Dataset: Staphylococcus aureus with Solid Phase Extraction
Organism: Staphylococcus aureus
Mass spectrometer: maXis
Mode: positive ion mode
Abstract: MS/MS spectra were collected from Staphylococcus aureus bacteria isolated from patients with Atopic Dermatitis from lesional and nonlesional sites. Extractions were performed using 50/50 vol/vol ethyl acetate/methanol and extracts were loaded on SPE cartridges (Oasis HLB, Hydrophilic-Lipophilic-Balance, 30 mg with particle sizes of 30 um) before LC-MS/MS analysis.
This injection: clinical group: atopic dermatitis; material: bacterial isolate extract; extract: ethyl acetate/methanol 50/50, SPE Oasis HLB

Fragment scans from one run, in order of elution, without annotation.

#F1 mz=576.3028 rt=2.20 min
576.3005 11
500.2334 19
412.2089 9
363.1818 30
349.1607 7
348.1975 7
339.1975 10
332.1396 8
331.1752 7
328.1332 10
315.1742 31
314.1676 100
308.1654 14
302.1554 10
267.1176 10
266.1256 42
259.1299 10
252.1521 14
249.0898 13
248.1260 23
245.1298 7
236.1293 17
235.1158 30
234.1018 8
233.1076 8
229.1389 7
225.1414 9
219.1121 8
218.0975 10
217.1172 7
217.0854 7
207.1264 12
193.1137 7
185.0778 11
110.0573 8
86.0875 13

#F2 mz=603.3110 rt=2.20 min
603.3034 100
586.1960 4
569.2174 6
526.1573 6
504.2464 5
501.2097 5
458.2310 5
430.2668 7
407.1957 12
396.1007 7
361.2015 6
342.1840 10
261.1186 2
246.1301 7
245.1714 3
245.1422 5
244.1233 60
233.1329 15
228.1291 5
198.1414 8
197.1263 14
181.0954 6
169.1347 7
147.0791 6
97.9556 7

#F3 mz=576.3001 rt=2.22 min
573.3054 17
527.3336 9
500.2263 14
477.1883 8
474.2369 8
442.2180 9
441.1730 10
437.1992 9
409.2036 9
391.1749 12
364.1697 10
363.1984 20
363.1638 25
358.1678 20
350.1593 12
346.1815 14
345.1695 16
332.1307 13
315.1782 33
314.1676 100
314.1156 8
302.1499 9
276.1073 11
266.1234 49
249.0987 24
238.1437 12
236.1188 9
235.1172 59
234.8795 10
229.1528 11
218.1227 10
217.1143 52
198.1169 13
183.1547 12
166.0610 12
110.0706 13

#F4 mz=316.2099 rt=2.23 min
316.2130 100
304.0706 9
300.1701 11
240.1441 16
214.9008 22
202.1216 20
197.1244 16
192.1532 17
169.1248 11
163.9001 4
157.1292 16
116.0728 20
102.0913 43

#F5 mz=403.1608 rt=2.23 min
403.1584 100
369.1361 17
319.0207 21
317.1651 11
293.1924 4
292.1176 22
251.1443 16
155.9818 25

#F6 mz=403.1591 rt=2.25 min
403.1573 100
381.2249 10
350.9951 9
341.2517 9
337.2068 11
321.0016 14
243.0679 7
231.1737 5
212.1131 9
188.0672 10
186.1374 12
162.0977 9

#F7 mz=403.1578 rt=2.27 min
403.1558 100
401.2824 6
396.2606 8
373.2007 12
339.2229 6
319.0472 7
300.8829 9
235.1050 5
220.1138 15
215.0883 6
206.0447 8
201.1198 8
130.1043 9
129.0200 6
101.0696 9

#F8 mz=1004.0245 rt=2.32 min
970.4504 6
946.0161 11
943.9926 100
891.2993 5
826.1882 6
811.2693 6
731.2102 4
726.2692 7
699.2679 6
683.3661 6
674.3167 7
674.2739 6
668.2475 7
644.7911 9
630.3124 5
626.2054 9
613.2272 6
610.0414 21
530.8839 8
502.2123 5
397.8989 11
217.1106 7

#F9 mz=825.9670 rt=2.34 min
825.9662 100
821.9645 3
763.0762 3
761.9789 3
755.7778 5
704.7625 5
695.9534 3
695.9202 4
693.9358 10
677.9918 3
677.9429 6
674.9397 4
673.9401 3
644.0201 3
581.9167 4
552.1620 3
518.2599 4
469.9346 7
451.9588 3
427.9148 4
402.2865 5
353.9259 4
340.8954 5
320.9301 5
319.9327 6
317.9306 5
315.9074 4
305.9283 5
266.8813 7
263.8961 7
256.9797 7
254.9235 3
245.9009 12
221.0974 7
203.9197 4
166.0300 6

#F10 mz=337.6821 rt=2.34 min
336.1630 11
332.8657 13
275.1726 12
262.1233 10
256.0952 9
253.0694 7
245.1362 15
245.0976 11
244.1284 100
227.0220 7
226.1567 17
172.1170 6
171.1136 40
147.0618 11
143.1211 34
143.0895 24

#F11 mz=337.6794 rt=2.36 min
336.0366 15
315.1779 8
311.0569 14
293.0556 12
282.1929 11
279.1241 16
268.1727 14
268.0875 7
261.1179 22
245.1403 30
245.1181 14
244.1308 100
240.1679 16
233.1325 19
222.1160 10
217.1263 21
171.1067 45
144.1220 23
143.1140 41
130.0525 21
129.0662 16
116.0741 15

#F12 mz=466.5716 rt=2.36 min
464.2274 16
446.7436 14
399.2224 17
395.2325 14
391.2071 16
391.1707 12
363.1900 31
352.1529 20
350.2281 17
347.1719 21
325.2342 13
322.1692 17
306.1749 13
304.1579 22
279.1429 22
276.1066 29
267.1208 31
267.0899 23
266.1223 34
259.1379 30
252.1532 13
249.0956 48
241.0762 16
240.0955 18
235.1171 58
231.0739 18
220.1225 21
211.1385 13
209.1302 16
207.1214 21
204.0681 26
195.1090 16
166.0549 100
156.0925 24
127.1227 22
110.0739 35

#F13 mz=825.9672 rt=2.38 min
825.9660 100
822.9096 5
822.0387 3
696.9758 6
695.9478 3
693.9364 12
670.2067 4
640.9029 4
618.2264 3
583.9403 3
581.9408 10
566.9563 3
566.9009 3
551.7643 3
471.9235 5
468.9011 3
427.9131 4
411.9453 8
407.1448 3
353.9521 4
335.8998 3
328.9866 5
317.8849 3
308.9521 4
302.0570 4
297.9357 4
277.9832 5
274.9373 5
263.9029 3
254.9323 3
253.9197 3
250.1109 5
245.8997 4
245.8773 4
244.1584 7
191.9652 4

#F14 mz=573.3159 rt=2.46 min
573.3085 100
559.3565 5
533.3422 12
529.3228 11
504.2724 10
466.1542 19
448.2646 17
447.1548 13
441.2126 11
364.1795 11
357.2338 8
350.2054 22
341.2462 10
329.1911 17
314.1804 17
297.1001 9
286.1793 13
274.1510 16
266.1180 12
263.1394 11
263.1039 11
245.1203 13
235.1315 14
233.1237 18
229.1566 18
219.1275 19
217.1301 14
217.1124 12
215.1116 5
214.1290 13
204.0769 17
198.0883 13
186.1030 10
185.0756 15
169.1042 13
129.0986 9

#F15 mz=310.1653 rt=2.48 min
267.0999 16
245.1483 20
245.1178 17
244.1632 60
243.1852 20
226.1505 17
223.1191 20
217.1349 36
198.1231 13
181.1358 18
147.1099 12
120.0805 15
104.0538 100
101.0019 17

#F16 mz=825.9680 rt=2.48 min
825.9730 100
694.9482 18
693.9472 14
691.3521 8
675.9686 9
626.2769 6
614.0391 7
581.9452 20
561.9312 8
496.2633 8
479.2841 10
474.9024 6
469.9336 7
464.2244 10
453.9512 7
449.9085 9
447.9202 6
408.4810 11
391.9468 13
360.8979 10
360.8499 9
357.8966 7
339.8960 12
337.9212 6
337.8997 8
331.9924 9
319.9358 6
286.8885 8
263.9016 19
256.1095 7
249.9445 9
247.8829 8
245.8927 12
243.9005 10
233.1261 11
226.1020 7

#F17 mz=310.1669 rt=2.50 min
310.1634 14
299.0622 8
285.0969 8
263.1473 9
254.1478 14
249.1461 14
245.1691 41
244.1654 74
244.1164 12
230.1034 12
229.1053 9
226.1561 17
193.1079 17
183.0975 11
173.1060 14
170.0579 14
147.1178 11
130.0825 14
129.1025 32
120.0794 9
116.0708 32
105.0552 16
104.0533 100

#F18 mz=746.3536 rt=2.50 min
746.3611 97
744.4293 20
742.4163 16
684.3463 11
683.3545 9
682.3686 46
651.3144 11
615.1038 18
570.2786 12
566.0427 13
533.3672 11
528.2178 15
514.2302 20
505.2026 26
488.2923 21
479.0096 11
476.2386 16
434.1987 13
411.1781 15
406.1238 21
404.1474 13
372.0510 12
328.1277 4
324.0700 29
259.0743 24
245.1666 23
245.1253 30
244.1637 100
217.1286 28
216.9153 18
167.0835 14

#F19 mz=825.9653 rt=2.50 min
825.9719 100
714.9792 9
695.3553 7
694.9153 9
693.9421 18
680.0178 8
581.9382 10
577.9812 6
564.6807 6
561.8998 7
559.9198 10
485.1418 6
471.9294 9
470.8736 8
469.9046 6
467.9172 8
467.2565 7
457.8959 8
377.9174 6
365.9264 6
358.9072 8
357.9027 11
354.9001 7
337.8966 9
319.9365 9
287.0519 7
272.9388 6
265.8961 7
263.8961 6
263.1818 6
261.9026 7
259.9158 13
256.9222 8
245.9329 6
243.9366 8
166.0569 7

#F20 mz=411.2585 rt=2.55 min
411.2528 100
403.8814 12
390.1890 8
365.2547 10
336.0518 17
318.0771 4
313.1908 13
298.1844 22
280.1763 10
253.1427 16
251.0995 24
245.1651 21
242.1124 18
238.0401 12
227.0299 17
217.1471 21
216.1457 29
215.1364 26
197.1287 12
197.1057 11
170.1409 21
169.1382 17
139.1216 9
108.0539 16

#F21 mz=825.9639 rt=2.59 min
825.9648 100
757.4273 7
694.9705 9
693.9633 15
693.8817 9
673.9557 11
667.2338 10
615.3474 12
615.1168 8
581.9268 14
563.8967 7
561.9453 9
543.9828 11
532.1270 11
469.9186 29
455.1537 13
447.9221 7
428.1844 10
391.9363 9
369.9449 12
360.8973 9
355.1451 10
340.9429 12
338.0567 10
337.9028 11
336.9485 9
336.8883 9
311.0130 15
292.1012 7
286.8896 8
265.9046 22
263.9058 15
247.9286 8
247.8902 8
245.8982 14
155.9807 8

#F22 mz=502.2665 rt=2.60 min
485.1995 12
461.1878 24
458.2512 22
454.2462 24
453.2107 26
395.3617 11
388.2107 64
387.2090 100
370.1902 20
369.1978 12
363.1512 25
331.2210 32
324.1483 23
317.1671 34
316.1311 35
311.1798 40
309.0270 34
300.1449 36
293.2278 22
272.1317 32
263.1364 57
259.1456 29
258.1521 64
254.1113 33
241.1541 36
240.8319 21
240.1428 32
231.1444 25
230.1367 30
228.1373 32
222.1268 33
170.1120 37
157.9852 40
129.1010 45
116.0692 36
80.9453 33

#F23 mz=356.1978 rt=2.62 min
354.1764 100
297.0683 65
292.0795 70
278.8523 50
271.1434 67
270.1471 65
268.1378 98
240.0612 90
211.1314 72
191.0799 97
86.0963 27

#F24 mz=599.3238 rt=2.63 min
599.3263 100
557.3229 11
553.0646 15
540.2048 12
536.2172 18
513.2614 8
502.2731 16
485.2438 10
484.2550 9
456.2467 9
439.2674 12
418.2249 9
417.1699 6
391.1923 9
373.1161 13
369.1570 7
359.2054 10
320.1746 6
314.1713 6
313.1952 11
303.1499 7
302.1224 12
298.1680 17
293.1571 11
292.1892 8
280.1285 15
245.0699 9
230.1122 15
223.0727 12
221.1465 19
217.1413 16
208.0667 13
205.0615 9
185.1020 9
168.1040 7
140.0721 11

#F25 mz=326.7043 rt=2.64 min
324.2396 6
304.0790 11
296.1784 12
282.9480 10
267.2543 12
256.1688 13
254.1205 16
247.2074 21
244.1298 100
227.1082 12
213.1612 51
212.1048 15
198.1302 13
197.1263 19
186.1603 14
185.1661 62
183.1503 20
175.0884 13
170.1393 15
169.1314 45
147.0740 36
131.0553 12
130.0483 26

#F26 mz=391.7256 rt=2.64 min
383.1799 7
367.2640 11
347.1886 10
336.2296 6
331.1227 9
329.0768 11
325.1859 14
309.1683 10
308.1810 30
285.1155 11
275.1165 15
274.1500 14
268.1598 9
267.0546 13
263.1356 17
248.1117 39
230.0990 11
228.1426 36
217.1278 14
201.1417 16
201.1191 6
200.1379 100
196.1126 14
195.1077 14
187.0718 10
185.1279 11
183.1546 30
183.1149 11
178.1360 14
166.0814 10
153.1049 21
149.0244 17
131.0570 5
126.0581 15
102.0594 18

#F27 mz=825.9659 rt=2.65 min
825.9658 100
753.3184 7
621.3234 9
620.1016 7
610.2672 7
581.9371 12
581.8805 8
566.9363 7
554.2057 10
535.2467 8
496.2794 6
474.1470 8
447.9129 9
439.0571 9
431.9556 6
418.1551 10
404.9685 8
392.9774 8
392.1144 7
384.9699 9
366.0724 6
362.1239 8
359.8920 8
340.9262 8
338.1034 9
337.9040 13
335.0504 9
272.9340 6
266.8860 9
265.8939 9
263.9041 8
248.8719 8
245.8871 38
241.1103 7
232.9263 6
225.0912 13

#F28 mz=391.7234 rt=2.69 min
382.1813 12
374.1953 16
364.2213 12
325.2237 10
325.1911 12
318.7011 13
312.1871 26
308.2002 14
308.1645 10
294.1825 16
281.2113 13
280.2008 8
268.1098 13
266.1426 20
264.1417 12
252.1453 19
250.0984 9
249.1200 22
248.1233 12
243.8326 11
229.1347 15
228.1349 18
212.1424 15
201.1465 15
200.1365 100
195.1212 17
183.1544 13
183.1054 10
171.1149 14
170.0457 14
167.0972 12
148.0785 13
147.0757 13
141.1054 10
130.0457 24
126.0547 18

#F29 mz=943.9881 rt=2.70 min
943.9947 100
940.9695 9
902.0110 9
868.3636 4
864.3768 5
825.3738 2
820.7156 4
797.1560 4
796.2858 8
790.0120 4
772.2013 3
719.3468 3
713.3411 7
639.9390 9
621.3208 7
597.8675 3
578.2758 6
566.9697 8
450.0909 8
431.1545 7
424.9751 9
399.0592 9
368.2065 10
366.0346 6
344.0363 5
329.0608 8
296.9851 9
267.1143 6
255.1087 10
249.1091 5
242.0485 13
211.1514 6

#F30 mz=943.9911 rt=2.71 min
943.9954 100
939.4005 3
872.4661 14
871.0416 6
836.3081 10
814.2773 18
789.9796 17
733.9467 10
701.2455 12
696.0335 14
692.2719 7
687.0558 14
675.1567 9
628.3046 8
603.1860 6
571.0778 12
550.0588 11
508.9289 6
507.2786 6
504.1250 12
483.2377 9
340.8606 10
324.0974 12
267.1093 21
261.9483 10
226.1554 8
217.1090 13

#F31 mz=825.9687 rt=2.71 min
825.9661 100
731.2774 5
705.3163 6
695.9268 5
693.9097 5
651.3580 5
583.8242 8
581.9289 9
581.3052 5
568.9606 4
561.9677 6
496.2947 5
473.7363 8
471.9042 7
469.9258 7
455.1756 6
450.1311 7
449.9311 6
449.8900 6
429.9364 6
425.2770 5
422.1307 9
378.9077 5
359.9041 5
357.8953 4
339.8968 4
337.8979 5
270.8883 5
263.8959 5
247.9004 6
246.9153 7
245.9394 5
245.8876 16
229.9130 5
226.1548 8
223.1368 5

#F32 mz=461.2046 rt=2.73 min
459.2580 86
439.2015 31
430.9883 37
427.1307 32
408.1204 31
361.2194 32
361.1858 28
352.1350 26
346.1463 29
319.1374 29
318.1628 40
297.1622 26
296.1519 66
280.1192 50
266.1292 100
250.0952 32
249.1268 32
249.0881 32
247.0714 26
235.1240 31
229.1573 73
215.1177 42
211.1380 28
209.0828 37
203.1011 51
198.1194 28
197.1321 43
195.1171 29
172.1090 35
169.1441 37
155.0933 28
150.0593 68
133.0379 41
126.0925 41
120.0724 42
104.0489 25

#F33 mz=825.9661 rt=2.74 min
825.9731 100
733.3804 7
721.8472 6
696.9374 7
695.9069 8
693.9308 9
635.9686 6
581.9303 20
577.9538 9
567.3583 7
471.1686 6
469.9249 9
452.1753 8
447.9227 10
411.1160 6
403.1519 7
385.2342 8
375.9550 7
357.8492 6
356.2112 7
343.9562 9
337.9066 11
320.8954 6
313.9049 12
265.8973 9
263.9024 12
250.9015 7
249.8736 6
247.8809 10
247.0012 9
245.8884 15
243.8901 9
241.9010 7
235.9984 8
229.9315 7
191.9648 8

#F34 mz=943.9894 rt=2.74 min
943.9858 100
907.2786 5
904.1447 5
903.0064 4
882.5209 9
838.4323 4
773.1410 11
753.3402 5
700.3214 11
677.7559 4
655.9568 11
649.0114 11
622.0269 8
605.3146 4
568.1595 5
566.9753 8
565.9566 4
553.9926 6
553.3528 7
546.9132 11
542.2462 9
534.2177 9
482.2112 5
463.9781 7
445.1353 4
444.4878 4
444.4488 5
426.9007 7
425.4603 9
368.1259 5
367.9885 9
342.9125 8
339.0592 10
266.1216 15
229.9272 11
225.0211 11

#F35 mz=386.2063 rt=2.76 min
386.2029 100
340.1197 13
326.2068 13
317.1850 10
306.0218 8
289.1525 25
288.0594 12
271.1516 12
252.1420 7
251.2141 13
244.1512 12
243.1555 9
238.0404 3
204.1109 13
201.0827 14
197.1300 10
163.9881 7
155.0868 12
146.0925 10
130.0683 17

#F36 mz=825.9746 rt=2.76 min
825.9824 100
824.4576 9
711.8962 9
694.9650 8
693.9347 10
583.9262 10
581.9298 21
545.9516 9
519.0743 13
477.9838 15
471.5710 8
469.8593 10
464.2142 9
448.9684 7
432.1422 11
359.9088 9
358.8901 10
339.9083 10
339.2088 9
336.9337 9
324.1831 8
315.8994 8
312.9185 11
298.1371 9
289.0741 8
284.8977 13
268.0640 12
267.0092 10
257.1138 8
256.9244 11
247.8933 8
245.8919 15
229.9183 8
226.8902 12
214.0929 10
211.1459 12

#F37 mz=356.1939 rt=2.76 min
356.1932 100
354.1729 4
303.1942 12
272.1383 5
271.1387 17
249.0938 6
244.1232 18
224.0898 10
202.0922 10
166.0592 13
164.1078 19
140.0654 8
93.0729 12

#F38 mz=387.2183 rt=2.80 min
387.2218 100
383.2078 17
369.2077 23
367.2367 41
366.9427 11
341.1504 26
340.1447 80
319.0644 39
315.1689 26
311.1807 31
299.0480 20
293.1753 39
290.0874 39
278.1537 90
271.1411 35
267.1630 43
263.1194 19
256.1626 58
243.1612 45
243.1326 26
236.0360 24
234.1082 47
229.1192 24
227.1275 49
225.0401 32
215.1496 39
214.1119 18
213.0633 31
203.1023 64
201.1149 31
197.1305 39
183.1508 30
146.0908 36
120.0837 53
106.0498 36
95.0891 40

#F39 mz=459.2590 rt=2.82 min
457.1611 14
456.2891 15
450.0543 11
443.2763 13
425.2141 10
389.2035 17
362.1989 16
361.1857 22
360.1930 100
348.2122 22
339.2016 17
317.0583 16
301.0793 39
287.1149 11
278.1511 13
266.1243 28
263.1402 78
257.0938 16
252.9428 14
251.1420 13
249.1279 28
237.1285 20
235.1211 18
231.1160 13
229.1629 21
226.1557 25
223.1596 12
213.0602 21
211.1455 20
197.1315 41
182.0746 21
169.1324 52
166.0852 14
150.0517 21
148.0639 19
126.0492 21

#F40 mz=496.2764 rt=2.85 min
496.2783 53
494.2682 20
494.2227 10
493.1613 15
478.2569 13
451.2765 10
427.9935 13
414.2109 9
400.0644 18
399.0608 9
389.1942 12
380.2073 13
379.2064 13
373.6853 19
371.1689 20
365.1547 8
353.2092 23
352.2128 14
351.1993 100
344.9653 12
336.0322 23
314.1820 17
286.1645 7
267.1054 35
266.1010 16
259.0822 16
251.1308 11
231.1701 11
230.0511 12
217.0734 12
211.1461 14
131.9697 25
120.0796 33
